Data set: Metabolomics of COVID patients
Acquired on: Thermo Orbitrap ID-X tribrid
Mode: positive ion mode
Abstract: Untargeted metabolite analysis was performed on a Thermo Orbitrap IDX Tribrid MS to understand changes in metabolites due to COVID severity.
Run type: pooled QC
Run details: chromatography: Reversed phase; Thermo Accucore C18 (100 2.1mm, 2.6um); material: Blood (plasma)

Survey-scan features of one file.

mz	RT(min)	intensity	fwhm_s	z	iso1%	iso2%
172.980	0.93	5.3e5	3	-	-	-
214.056	0.93	5.1e5	3	-	-	-
180.904	0.93	5.0e5	9	-	-	-
192.074	0.93	4.6e5	4	-	-	-
149.993	0.93	4.3e5	5	-	-	-
148.035	0.93	3.7e5	3	-	-	-
180.003	0.93	3.2e5	5	-	-	-
150.977	0.93	2.9e5	4	-	-	-
328.999	0.93	2.8e5	3	-	-	-
233.001	0.93	2.6e5	3	-	-	-
150.014	0.93	2.5e5	9	-	-	-
222.988	0.93	2.1e5	5	-	-	-
147.025	0.93	2.1e5	5	-	-	-
316.987	0.93	1.9e5	3	-	-	-
98.996	0.93	1.9e5	4	-	-	-
212.980	0.93	1.8e5	4	-	-	-
230.030	0.93	1.6e5	3	-	-	-
205.024	0.94	1.9e6	3	-	-	-
200.068	0.94	1.7e6	2	-	-	-
185.042	0.94	1.6e6	4	1	7	-
189.160	0.94	1.5e6	3	-	-	-
241.009	0.94	1.3e6	4	-	-	-
188.176	0.94	1.2e6	3	-	-	-
145.047	0.94	1.1e6	5	-	-	-
189.047	0.94	1.0e6	4	-	-	-
165.013	0.94	1.0e6	3	-	-	-
135.003	0.94	9.2e5	4	-	-	-
161.129	0.94	8.5e5	5	1	11	-
271.040	0.94	6.6e5	3	-	-	-
265.023	0.94	5.4e5	3	-	-	-
280.092	0.94	5.3e5	4	-	-	-
116.992	0.94	4.4e5	3	-	-	-
169.986	0.94	4.1e5	8	-	-	-
220.067	0.94	4.1e5	5	-	-	-
180.987	0.94	3.8e5	3	-	-	-
221.042	0.94	3.6e5	6	-	-	-
185.960	0.94	3.3e5	7	-	-	-
173.042	0.94	3.2e5	4	-	-	-
172.094	0.94	3.1e5	2	-	-	-
287.014	0.94	2.8e5	3	-	-	-
